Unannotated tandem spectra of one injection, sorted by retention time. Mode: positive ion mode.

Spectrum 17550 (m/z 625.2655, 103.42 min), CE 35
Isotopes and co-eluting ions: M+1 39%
strong (>30%): 538.3918 607.3702 581.4030 565.3528 539.3937 608.4348
medium (5-30%): 582.4047 521.3608 566.3447 537.5615 522.4151 567.3820

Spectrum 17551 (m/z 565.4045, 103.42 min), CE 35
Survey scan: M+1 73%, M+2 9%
strong (>30%): 503.3456 547.5283 521.3904 506.3484 505.3511
medium (5-30%): 473.3937 546.8962 504.4026 492.3696 397.2686 478.3313 550.4461 509.3735 537.3914

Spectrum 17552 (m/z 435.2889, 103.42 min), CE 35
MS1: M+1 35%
strong (>30%): 391.2892 417.7042 416.8263 376.3225 377.0867 407.2144 420.2328 379.4276 239.2389
medium (5-30%): 419.2713 359.3230 389.3546 392.4290 406.2260

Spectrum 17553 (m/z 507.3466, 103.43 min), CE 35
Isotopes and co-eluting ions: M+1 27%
strong (>30%): 489.3698 281.2261 299.2303 221.1272
medium (5-30%): 415.3647 449.3479 471.4456 339.3989 237.1711 207.1900 223.1621 233.1243 199.0412 235.2274

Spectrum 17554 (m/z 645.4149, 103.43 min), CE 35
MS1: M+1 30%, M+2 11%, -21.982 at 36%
strong (>30%): 626.8378 627.5282 586.5710 584.8935 600.5308 598.6481 510.6800
medium (5-30%): 601.3409 517.3987 494.5054 589.4692 447.3290 506.9458 558.6678

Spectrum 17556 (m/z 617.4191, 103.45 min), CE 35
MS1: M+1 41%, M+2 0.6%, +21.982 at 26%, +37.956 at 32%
strong (>30%): 599.5704 524.4425 598.4664 221.1376
medium (5-30%): 523.6205 287.2714 525.4682 581.5706 286.2158 391.3623 580.4193 312.3631 506.5160 375.2675

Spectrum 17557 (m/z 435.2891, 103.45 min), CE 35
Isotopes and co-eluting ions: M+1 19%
strong (>30%): 417.3630 377.4189
medium (5-30%): 399.4137 299.2908 333.2744 285.1703 391.3678 393.3361 301.2697 375.7718 234.8368 233.1637 361.3430 341.2985

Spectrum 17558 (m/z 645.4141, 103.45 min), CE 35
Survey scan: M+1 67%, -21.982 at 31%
strong (>30%): 627.6164 626.4745 598.4653
medium (5-30%): 313.3327 584.2697 600.3383 505.6893 617.6037 529.2652 561.4304 629.4239 588.5879 614.9387 416.3842

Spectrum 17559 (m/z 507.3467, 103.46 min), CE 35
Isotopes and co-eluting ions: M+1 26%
strong (>30%): 489.4449 281.2401 299.3628 415.4252 221.1414
medium (5-30%): 471.4447 207.1972 233.1633 237.1843 223.2205 449.4660 291.3467 209.2346 235.2040

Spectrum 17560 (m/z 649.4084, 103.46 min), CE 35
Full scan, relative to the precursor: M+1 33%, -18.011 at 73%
strong (>30%): 616.3475 589.3644 592.3347 630.5365 591.3940 631.3615
medium (5-30%): 561.6609 593.6197 574.6725 598.6225 286.1931 604.3654 247.2307 287.2014

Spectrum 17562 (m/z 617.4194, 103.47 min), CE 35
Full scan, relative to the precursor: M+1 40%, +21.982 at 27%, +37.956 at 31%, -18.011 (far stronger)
strong (>30%): 524.3883 598.5908 599.6138 221.1040
medium (5-30%): 525.5391 523.4255 580.4341 287.2632 286.2073 581.3668 313.3464 378.3877 391.3265 222.0898

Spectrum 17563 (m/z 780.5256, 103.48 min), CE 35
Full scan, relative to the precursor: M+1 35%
strong (>30%): 581.5545 762.8386 750.5526 761.8386 730.8331 735.6374 634.8893 739.3776 607.6069 706.3552 687.5660 638.8390 722.5475 486.5850

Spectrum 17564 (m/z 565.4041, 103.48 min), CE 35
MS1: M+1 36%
strong (>30%): 547.4611 473.4884 548.5819 221.0446 509.6166 385.3071 357.3491
medium (5-30%): 504.3909 355.3873 386.3881 311.1832 277.2880 485.5448 474.4871

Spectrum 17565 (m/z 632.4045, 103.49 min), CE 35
strong (>30%): 599.4189 614.4881 613.5164 539.4812 615.6145 598.4759 221.0515
medium (5-30%): 299.2205 540.5489 597.8096 580.5453 506.4714 603.4926 381.4539

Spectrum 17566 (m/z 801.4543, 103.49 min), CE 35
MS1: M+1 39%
strong (>30%): 470.5726 782.6799 507.3992 741.5825 783.5598 432.4757
medium (5-30%): 471.5229 553.4841 765.6981 763.8184 773.6257 551.4451 767.5048 668.3047

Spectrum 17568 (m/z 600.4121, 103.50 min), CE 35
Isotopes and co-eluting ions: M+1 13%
strong (>30%): 507.3932 581.4910 508.4698
medium (5-30%): 221.0952 582.5532 563.5582 377.2407 365.3742 233.1808 391.3393
weak (<5%): 273.2231 441.3101 415.4614 364.3478

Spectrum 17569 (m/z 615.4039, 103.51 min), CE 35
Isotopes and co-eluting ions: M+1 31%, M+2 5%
strong (>30%): 523.3912 597.4412
medium (5-30%): 524.4455 286.2935 221.1620 598.5658 389.3242 287.2224 312.2355 505.3929 285.3383 377.3776 233.2297 207.1464

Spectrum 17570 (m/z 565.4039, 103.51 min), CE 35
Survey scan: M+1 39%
strong (>30%): 547.5324 473.2897 548.4855 385.2941 474.5222 357.3403 509.3920 220.9935
medium (5-30%): 459.4494 275.0888 261.1104 223.2089 289.2405 209.1509

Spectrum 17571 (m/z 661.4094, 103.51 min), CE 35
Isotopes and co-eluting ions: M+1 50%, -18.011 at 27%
strong (>30%): 615.7009 437.3781 603.7056 281.1669 462.3730 408.2386 286.3587 325.3912 515.5895 601.3792 545.3890 391.2571
medium (5-30%): 238.9735 457.1120

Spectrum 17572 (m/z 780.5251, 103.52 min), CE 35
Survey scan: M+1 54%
strong (>30%): 688.6662 762.6376 687.3716
medium (5-30%): 582.5555 544.3646 531.5014 581.5963 312.2081 558.4811 761.8904 734.7748 713.6436 730.0946 732.2083

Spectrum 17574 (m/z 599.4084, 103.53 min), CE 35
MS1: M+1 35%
strong (>30%): 507.4071 581.4665 508.4039
medium (5-30%): 221.1159 582.5571 441.2579 563.6082 299.2151 391.2688 247.1234 209.0332 273.2747 419.2433
weak (<5%): 281.1358

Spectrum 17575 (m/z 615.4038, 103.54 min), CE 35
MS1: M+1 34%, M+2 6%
strong (>30%): 523.4157 597.4399
medium (5-30%): 221.1863 524.4536 286.2468 598.4999 287.2430 377.4051 312.3204 579.4759 311.1636 505.4017 225.2495 389.3760

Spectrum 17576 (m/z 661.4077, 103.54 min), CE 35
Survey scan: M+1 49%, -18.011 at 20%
strong (>30%): 615.5279 345.3203
medium (5-30%): 437.2775 597.5737 569.5667 377.4520 643.5865 601.5536 286.3558 201.1645 603.6398 237.2327 312.2930 573.4312

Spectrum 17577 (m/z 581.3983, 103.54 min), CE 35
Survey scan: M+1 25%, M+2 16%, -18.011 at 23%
strong (>30%): 563.4025 489.4728
medium (5-30%): 525.4968 423.4839 521.4616 507.5107 539.6834 221.1785 373.3474 523.3666 545.4635 299.3202 233.2538 383.0523

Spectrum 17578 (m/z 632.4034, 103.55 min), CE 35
strong (>30%): 613.6418 598.4075 614.6004 299.2639
medium (5-30%): 379.3779 599.5552 312.1920 365.1462 571.6298 463.5258 209.1651 579.6810 588.6068 410.4083

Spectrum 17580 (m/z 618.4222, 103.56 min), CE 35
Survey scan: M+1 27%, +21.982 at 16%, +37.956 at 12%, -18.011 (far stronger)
strong (>30%): 599.4597 525.4597
medium (5-30%): 600.4705 287.2443 221.0245 524.4926 581.6140 222.1911 286.2666 391.3967 392.3488 377.2384 538.1426 313.3540

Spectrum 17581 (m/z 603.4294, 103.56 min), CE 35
strong (>30%): 584.4759 510.4382 509.5502
medium (5-30%): 585.5938 566.5322 380.3808 221.1757 582.4931 508.8756 511.4875 496.5732 222.1866 223.1159 301.2550

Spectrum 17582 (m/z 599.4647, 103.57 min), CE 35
strong (>30%): 507.4312 581.5449
medium (5-30%): 221.0905 441.3430 489.4999 364.3052
weak (<5%): 377.4570 233.1567 281.2175 299.2058 207.0419

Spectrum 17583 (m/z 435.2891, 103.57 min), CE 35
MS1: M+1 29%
strong (>30%): 418.4502 377.2585 299.3297 417.4550
medium (5-30%): 359.4072 379.3008 300.1809 393.2743 335.1216 375.3921 195.0829 233.0822 285.3309 145.1523

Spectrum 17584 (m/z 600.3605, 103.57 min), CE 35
strong (>30%): 507.4324 581.4606 508.4256
medium (5-30%): 221.0794 582.5690 563.5657 441.3110 489.4827 207.1207 377.4439 391.4156 299.3342 209.1223 493.4767

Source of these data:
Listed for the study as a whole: Petroselinum crispum, blank sample
Instrument: LTQ-FT (Thermo Fisher Scientific)
This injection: treatment: cultivation shelf grown; organism: Petroselinum crispum; cultivar: Paramount; tissue: shoot
Data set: LC-MS analysis of parsley
